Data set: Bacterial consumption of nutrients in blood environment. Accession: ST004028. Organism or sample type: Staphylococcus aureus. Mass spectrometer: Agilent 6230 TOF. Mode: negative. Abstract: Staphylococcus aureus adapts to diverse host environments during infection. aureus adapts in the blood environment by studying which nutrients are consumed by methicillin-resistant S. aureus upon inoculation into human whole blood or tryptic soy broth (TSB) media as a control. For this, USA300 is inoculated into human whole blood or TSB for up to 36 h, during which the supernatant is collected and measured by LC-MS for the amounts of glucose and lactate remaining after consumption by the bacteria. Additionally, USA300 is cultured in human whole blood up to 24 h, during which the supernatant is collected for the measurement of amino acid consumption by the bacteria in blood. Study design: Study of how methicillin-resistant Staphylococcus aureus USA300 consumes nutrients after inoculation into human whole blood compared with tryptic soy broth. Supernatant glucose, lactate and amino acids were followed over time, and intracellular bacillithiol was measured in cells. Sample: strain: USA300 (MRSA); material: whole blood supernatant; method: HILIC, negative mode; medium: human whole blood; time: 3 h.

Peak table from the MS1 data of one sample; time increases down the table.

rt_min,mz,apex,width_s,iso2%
2.80,507.212,7.0e3,13,-
2.80,584.163,6.5e3,6,-
2.80,581.860,6.5e3,4,-
2.80,551.253,6.4e3,9,-
2.80,543.145,6.4e3,9,-
2.82,485.142,1.2e4,34,-
2.84,499.171,2.1e4,16,-
2.84,439.164,1.1e4,17,-
2.84,225.047,1.0e4,4,-
2.84,480.151,9.3e3,11,-
2.84,362.944,7.6e3,20,-
2.84,138.881,7.6e3,13,-
2.84,431.207,6.6e3,38,-
2.84,284.043,6.4e3,25,-
2.85,412.881,3.5e4,22,-
2.85,133.938,2.4e4,15,-
2.85,178.841,1.8e4,90,-
2.85,597.159,1.8e4,12,-
2.85,534.258,1.5e4,10,-
2.85,242.045,1.3e4,7,-
2.85,254.913,1.1e4,38,-
2.85,483.166,1.1e4,21,-
2.85,469.142,1.1e4,12,-
2.85,554.822,1.0e4,32,-
2.85,510.858,8.8e3,16,-
2.85,274.896,8.2e3,17,-
2.85,597.290,7.2e3,11,-
2.85,353.199,7.0e3,8,-
2.85,719.206,6.2e3,9,-
2.87,314.904,2.5e4,34,-
2.87,532.839,1.6e4,28,-
2.87,436.281,1.2e4,10,-
2.87,630.817,1.1e4,18,-
2.87,455.116,1.1e4,21,-
2.87,643.214,9.2e3,9,-
2.87,535.235,7.7e3,12,-
2.87,756.351,7.6e3,18,-
2.87,272.919,7.4e3,13,-
2.89,621.229,3.4e4,13,-
2.89,622.243,1.6e4,13,-
2.89,434.863,1.6e4,31,-
2.89,195.042,1.4e4,20,-
2.89,1021.598,1.1e4,12,-
2.89,173.994,1.0e4,26,-
2.89,254.978,1.0e4,10,-
2.89,839.163,8.4e3,12,-
2.89,204.980,8.1e3,9,-
2.89,126.988,7.6e3,10,-
2.89,615.288,7.1e3,14,-
2.89,400.911,6.6e3,51,-
2.90,208.949,1.1e4,10,-
2.90,251.060,9.7e3,10,-
2.90,741.189,8.9e3,12,-
2.90,282.973,8.1e3,13,-
2.90,252.056,7.3e3,17,-
2.90,264.069,6.4e3,10,-
2.92,524.264,2.2e4,11,-
2.92,669.314,1.8e4,20,-
2.92,204.035,1.1e4,5,-
2.92,683.327,1.0e4,19,-
2.92,180.839,9.4e3,90,-
2.92,235.984,9.0e3,11,-
2.92,373.059,8.7e3,16,-
2.92,212.012,8.1e3,9,-
2.92,573.227,8.0e3,12,-
2.92,835.432,8.0e3,12,-
2.92,275.066,7.7e3,10,-
2.92,554.277,7.4e3,12,-
2.92,211.927,7.2e3,17,-
2.92,525.251,6.7e3,9,-
2.92,849.437,6.5e3,12,-
2.92,313.054,6.5e3,12,-
2.92,541.248,6.5e3,8,-
2.92,507.227,6.5e3,14,-
2.94,237.971,2.6e4,6,-
2.94,379.094,2.3e4,26,-
2.94,655.300,1.7e4,36,-
2.94,171.059,1.7e4,23,-
2.94,551.083,1.4e4,14,-
2.94,312.057,1.3e4,14,-
2.94,469.134,1.2e4,17,-
2.94,540.268,1.1e4,17,-
2.94,652.797,9.8e3,28,-
2.94,252.060,8.1e3,11,-
2.94,265.041,7.5e3,26,-
2.94,511.064,6.9e3,10,-
2.94,529.109,6.8e3,51,-
2.94,178.935,6.6e3,20,-
2.95,480.307,3.4e4,12,-
2.95,578.284,2.5e4,11,-
2.95,598.254,2.0e4,14,-
2.95,250.058,1.7e4,16,-
2.95,601.263,1.1e4,17,-
2.95,587.248,1.1e4,22,-
2.95,526.261,9.0e3,16,-
2.95,112.037,8.3e3,19,-
2.95,236.090,6.6e3,31,-
2.97,681.316,2.7e4,15,-
2.97,500.276,2.3e4,11,25
2.97,401.128,1.9e4,13,-
2.97,232.935,1.4e4,77,-
2.97,573.059,9.2e3,4,-
2.97,600.269,7.9e3,15,-
2.97,339.084,7.8e3,14,-
2.97,665.319,6.9e3,20,-
2.97,389.122,6.3e3,8,-
2.99,277.064,1.8e4,7,-
2.99,553.268,1.4e4,13,-
2.99,695.331,1.1e4,13,-
2.99,539.253,1.0e4,16,-
2.99,451.123,8.6e3,8,-
2.99,293.174,7.1e3,60,-
2.99,314.167,6.7e3,62,-
2.99,475.154,6.7e3,9,-
3.00,83.975,2.3e4,101,-
3.00,219.051,9.0e3,35,-
3.00,248.038,7.9e3,54,-
3.00,397.139,7.5e3,16,-
3.00,479.198,6.9e3,10,-
3.02,576.268,2.7e4,11,-
3.02,516.208,1.6e4,29,-
3.02,245.042,1.6e4,32,-
3.02,336.886,1.2e4,51,-
3.02,311.049,9.5e3,17,-
3.02,515.157,9.4e3,12,-
3.02,567.281,8.2e3,12,-
3.02,304.087,6.2e3,10,-
3.04,491.231,2.5e4,17,-
3.04,417.076,2.0e4,87,-
3.04,505.243,1.8e4,34,-
3.04,302.012,1.6e4,22,-
3.04,530.224,1.3e4,30,-
3.04,1026.670,1.2e4,37,-
3.04,847.694,1.0e4,32,-
3.04,275.069,8.9e3,16,-
3.04,218.964,7.5e3,6,-
3.04,997.638,7.4e3,36,-
3.04,323.163,7.2e3,27,-
3.04,519.248,7.1e3,7,-
3.04,576.803,7.1e3,46,-
3.04,283.133,6.3e3,60,-
3.04,263.058,6.1e3,15,-
3.05,340.202,3.2e4,85,-
3.05,196.028,1.4e4,21,-
3.05,1021.624,1.1e4,10,-
3.05,596.242,1.0e4,8,-
3.05,243.049,9.0e3,13,-
3.05,544.239,6.7e3,10,-
3.05,72.993,6.3e3,85,-
3.05,806.991,6.1e3,20,-
3.07,574.253,3.2e4,12,-
3.07,195.043,1.7e4,46,-
3.07,277.040,1.5e4,7,-
3.07,166.014,8.2e3,64,-
3.07,333.063,8.1e3,26,-
3.07,694.214,7.5e3,12,-
3.07,296.050,6.7e3,14,-
3.07,317.026,6.4e3,27,-
3.09,62.988,2.6e4,92,-
3.09,477.265,1.8e4,6,-
3.09,1011.653,1.7e4,35,-
3.09,1025.668,1.6e4,36,-
3.09,456.845,9.6e3,39,-
3.09,861.709,9.5e3,33,-
3.09,394.844,8.8e3,54,-
3.09,175.028,8.1e3,20,-
3.09,156.922,8.0e3,85,-
3.09,674.781,6.7e3,30,-
3.09,534.243,6.1e3,9,-
3.10,216.926,1.6e4,42,-
3.10,208.942,1.5e4,5,-
3.10,179.053,1.3e4,57,-
3.10,84.976,9.3e3,99,-
3.10,544.248,6.7e3,7,-
3.10,848.701,6.6e3,32,-
3.10,295.101,6.5e3,11,-
3.10,211.962,6.4e3,21,-
3.10,431.127,6.3e3,21,-
3.12,452.276,3.2e4,10,-
3.12,550.253,2.0e4,10,-
3.12,237.073,1.1e4,9,-
3.12,204.978,1.0e4,15,-
3.12,572.239,6.4e3,8,-
3.12,294.057,6.2e3,8,-
3.14,240.007,2.6e4,31,-
3.14,107.992,2.3e4,93,-
3.14,154.965,1.9e4,74,-
3.14,267.033,1.5e4,14,-
3.14,243.042,8.8e3,11,-
3.14,483.160,7.8e3,20,-
3.14,161.003,6.8e3,12,-
3.15,165.020,2.5e4,102,-
3.15,204.034,1.8e4,22,-
3.15,588.109,1.3e4,52,-
3.15,212.013,1.0e4,16,-
3.15,241.021,7.8e3,13,-
3.15,167.018,7.4e3,62,-
3.15,1074.873,6.2e3,41,-
3.17,145.008,2.9e4,26,-
3.17,176.841,1.3e4,112,-
3.17,171.006,1.3e4,64,-
3.17,252.909,1.2e4,30,-
3.17,212.015,1.1e4,25,-
3.17,274.894,8.4e3,17,-
3.17,161.912,8.2e3,67,-
3.17,205.030,6.6e3,18,-
3.19,237.077,1.3e4,11,-
3.19,172.838,1.1e4,36,-
3.19,239.040,9.0e3,17,-
3.19,183.025,8.4e3,20,-
3.19,268.906,7.7e3,9,-
3.19,175.037,7.6e3,8,-
3.20,63.992,3.4e4,95,-
3.20,200.096,1.8e4,82,-
3.20,211.929,9.6e3,11,-
3.20,431.127,8.2e3,52,-
3.20,203.043,8.1e3,12,-
3.22,499.173,1.4e4,20,-
3.22,110.984,1.4e4,10,-
3.22,201.801,1.2e4,50,-
3.22,173.043,1.0e4,28,-
3.22,174.836,8.6e3,41,-
3.22,204.982,8.5e3,19,-
3.22,480.153,7.4e3,20,-
3.22,223.041,6.8e3,9,-
3.22,193.814,6.5e3,50,-
3.22,181.947,6.2e3,37,-
3.22,284.049,6.1e3,7,-
3.24,264.939,1.2e4,36,-
3.24,282.976,1.1e4,6,-
3.24,236.089,7.9e3,26,-
3.24,180.031,6.2e3,17,-
3.24,622.233,6.1e3,10,-
3.25,476.219,1.3e4,11,-
3.25,156.864,1.2e4,56,-
3.25,247.043,6.5e3,18,-
3.25,213.923,6.2e3,9,-
3.25,341.093,6.2e3,11,-
3.25,190.019,6.2e3,60,-
3.27,378.239,2.1e4,12,-
3.27,235.080,1.3e4,17,-
3.27,643.212,8.3e3,14,-
3.27,441.228,7.1e3,8,-
3.27,414.214,7.0e3,10,-
3.29,1037.994,8.8e3,25,-
3.29,272.913,7.2e3,28,-
3.29,219.054,6.9e3,7,-
3.29,499.307,6.8e3,74,-
3.29,741.187,6.3e3,15,-
3.29,379.233,6.1e3,11,-
3.30,151.873,9.7e3,56,-
3.32,157.862,2.0e4,62,-
3.32,339.096,1.3e4,14,-
3.32,196.924,1.0e4,10,-
3.32,581.211,7.8e3,14,-
3.32,187.009,7.8e3,4,-
3.32,379.147,6.9e3,9,-
3.32,271.063,6.6e3,23,-
3.34,193.025,8.8e3,20,-
3.34,369.124,8.4e3,8,-
3.34,223.045,6.3e3,8,-
3.35,277.070,2.1e4,12,-
3.35,304.089,1.7e4,11,-
3.35,379.086,1.6e4,24,-
3.35,279.071,1.0e4,11,-
3.35,139.013,8.6e3,16,-
3.35,378.093,8.2e3,21,-
3.35,298.081,6.6e3,14,-
3.35,482.146,6.2e3,11,-
3.37,420.128,1.8e4,14,-
3.37,235.962,1.7e4,18,-
3.37,404.105,1.6e4,21,-
3.37,293.065,1.4e4,15,-
3.37,236.089,8.0e3,24,-
3.37,203.041,8.0e3,6,-
3.37,320.086,7.8e3,21,-
3.37,353.209,7.1e3,15,-
3.39,453.103,2.0e4,15,-
3.39,221.901,1.6e4,73,-
3.39,240.098,1.5e4,101,-
3.39,201.047,9.4e3,13,-
3.39,445.136,8.4e3,28,-
3.39,161.002,8.2e3,27,-
3.39,161.041,7.0e3,118,-
3.39,455.114,6.2e3,19,-
3.40,264.934,1.1e4,7,-
3.40,469.125,1.1e4,12,-
3.40,380.254,9.6e3,13,-
3.40,511.061,7.0e3,14,-
3.42,157.008,1.7e4,101,-
3.42,174.833,8.7e3,58,-
3.42,379.151,8.2e3,14,-
3.42,238.955,7.2e3,20,-
3.42,173.994,6.3e3,15,-
3.42,384.148,6.3e3,9,-
3.42,455.110,6.2e3,11,-
3.44,736.456,2.4e4,59,-
3.44,401.129,2.1e4,16,-
3.44,202.093,1.2e4,79,-
3.44,439.238,1.2e4,45,-
3.44,823.553,1.2e4,13,-
3.44,627.552,7.5e3,77,-
3.44,219.053,7.2e3,59,-
3.44,422.133,6.7e3,17,-
3.45,144.033,2.3e4,88,-
3.45,70.946,1.1e4,81,-
3.45,230.014,8.6e3,21,-
3.45,323.095,7.7e3,9,-
3.45,164.007,7.1e3,77,-
3.47,100.002,9.1e3,85,-
3.49,571.496,3.1e4,61,-
3.49,269.129,2.0e4,106,-
3.49,282.979,1.1e4,8,-
3.49,212.010,8.3e3,7,-
3.49,203.046,7.3e3,7,-
3.49,224.043,6.2e3,12,-
3.50,130.955,2.8e4,86,-
3.50,235.091,1.4e4,39,-
3.50,301.068,1.1e4,43,-
3.50,218.967,9.2e3,6,-
3.50,274.899,8.5e3,9,-
3.50,183.028,8.5e3,24,-
3.50,764.479,7.6e3,45,-
3.50,351.066,6.4e3,8,-
3.50,283.133,6.3e3,24,-
3.52,264.938,1.2e4,11,-
3.52,259.814,1.1e4,40,-
3.52,551.364,8.6e3,86,-
3.52,309.145,6.6e3,12,-
3.52,401.944,6.4e3,43,-
3.54,762.472,3.4e4,50,-
3.54,311.051,1.2e4,29,-
3.54,138.888,1.1e4,36,-
3.54,282.976,1.1e4,6,-
3.54,72.943,8.7e3,74,-
3.54,97.966,8.4e3,54,-
3.54,248.040,8.3e3,47,-
3.54,275.071,7.6e3,8,-
3.54,148.027,6.9e3,71,-
3.54,333.056,6.4e3,9,-
3.55,137.891,3.0e4,79,-
3.55,171.055,2.8e4,78,-
3.55,737.454,2.5e4,58,-
3.55,257.817,1.6e4,49,-
3.55,572.499,1.4e4,61,-
3.55,167.835,1.1e4,85,-
3.55,157.978,1.1e4,41,-
3.55,425.163,7.8e3,65,-
3.57,270.910,9.4e3,18,-
3.57,399.945,9.1e3,46,-
3.57,175.040,8.5e3,16,-
3.57,397.148,7.0e3,49,-
3.57,699.476,6.6e3,112,-
3.59,573.494,1.3e4,58,-
3.59,626.546,1.3e4,58,-
3.59,229.109,6.6e3,14,-
3.60,599.522,2.3e4,65,27
3.60,763.476,1.8e4,52,-
3.60,169.833,1.6e4,80,-
3.60,173.042,1.4e4,9,-
3.60,299.148,1.1e4,35,-
3.60,268.902,1.0e4,68,-
3.60,214.009,9.4e3,28,-
3.60,309.992,7.7e3,26,-
3.60,166.018,7.6e3,8,-
3.60,225.027,6.9e3,8,-
3.62,598.514,3.4e4,71,-
3.62,154.926,2.2e4,85,-
3.62,597.097,1.3e4,15,-
3.62,223.899,7.1e3,56,-
3.62,362.941,6.7e3,31,-
3.62,679.391,6.2e3,45,-
3.64,659.095,1.2e4,15,-
3.64,171.831,1.1e4,79,-
3.64,721.094,9.1e3,15,-
3.64,607.126,7.9e3,15,-
3.64,345.883,6.7e3,35,-
3.65,549.166,3.5e4,15,12
3.65,601.137,2.8e4,14,-
3.65,255.033,1.2e4,12,-
3.65,230.010,1.1e4,27,-
3.65,617.153,1.0e4,16,-
3.65,566.157,1.0e4,15,-
3.65,343.885,9.6e3,42,-
3.65,599.096,9.3e3,17,-
3.65,445.136,7.9e3,11,-
3.65,717.053,6.5e3,14,-
3.65,779.053,6.3e3,13,-
3.67,204.036,7.4e3,11,-
3.67,187.011,7.0e3,20,-
3.67,215.915,7.0e3,13,-
3.69,174.962,9.3e3,25,-
3.69,168.835,9.1e3,69,-
3.70,328.185,1.4e4,66,-
3.70,201.053,8.2e3,10,-
3.72,204.978,9.7e3,31,-
3.72,1037.983,9.6e3,7,-
3.72,201.041,7.0e3,14,-
3.72,163.965,6.9e3,43,-
3.72,336.892,6.8e3,8,-
